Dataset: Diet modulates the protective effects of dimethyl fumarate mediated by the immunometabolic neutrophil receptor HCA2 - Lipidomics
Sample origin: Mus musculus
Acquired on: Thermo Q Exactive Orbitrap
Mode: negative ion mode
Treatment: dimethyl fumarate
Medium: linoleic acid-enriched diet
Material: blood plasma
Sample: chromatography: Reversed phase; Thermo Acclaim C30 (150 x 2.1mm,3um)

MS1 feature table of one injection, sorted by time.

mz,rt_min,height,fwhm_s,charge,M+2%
1472.883,11.88,5.4e5,14,1,-
886.580,11.88,5.4e5,24,1,-
846.579,11.88,5.2e5,27,-,-
1698.187,11.88,3.6e5,21,1,58
848.581,11.88,2.5e5,30,1,-
800.564,11.88,2.4e5,17,1,-
1896.175,11.88,2.3e5,23,1,64
2615.783,11.88,1.9e5,27,1,-
1766.175,11.88,1.6e5,27,1,-
797.533,11.88,1.6e5,20,-,-
1660.183,11.88,1.2e5,34,-,-
2707.757,11.88,1.1e5,17,1,-
1155.605,11.88,1.1e5,23,-,-
1728.170,11.88,9.8e4,34,-,-
1862.149,11.88,8.6e4,33,-,-
1804.189,11.94,7.7e5,27,1,78
784.551,11.94,6.1e5,16,1,-
842.534,11.94,5.2e5,14,1,-
841.649,11.94,5.0e5,14,1,-
939.617,11.94,2.1e5,27,-,-
874.603,11.94,1.7e5,20,-,-
1882.129,11.94,1.6e5,33,1,75
1846.161,11.94,1.5e5,37,1,-
910.516,11.94,1.4e5,16,-,-
941.588,11.94,1.3e5,19,-,-
1470.871,11.94,1.3e5,16,-,-
1964.158,11.94,1.1e5,27,1,-
1821.169,11.94,9.4e4,29,1,-
810.566,11.99,9.2e5,16,1,16
838.598,11.99,8.4e5,20,1,-
704.561,11.99,7.3e5,20,1,-
1872.177,11.99,4.0e5,27,1,74
1576.189,11.99,3.3e5,16,1,58
914.565,11.99,2.1e5,22,-,-
954.568,11.99,1.6e5,31,-,-
1646.199,11.99,1.3e5,12,-,-
2752.758,11.99,1.1e5,12,-,-
1754.187,11.99,9.6e4,22,-,-
1628.218,11.99,9.6e4,15,-,-
916.565,11.99,9.5e4,16,-,-
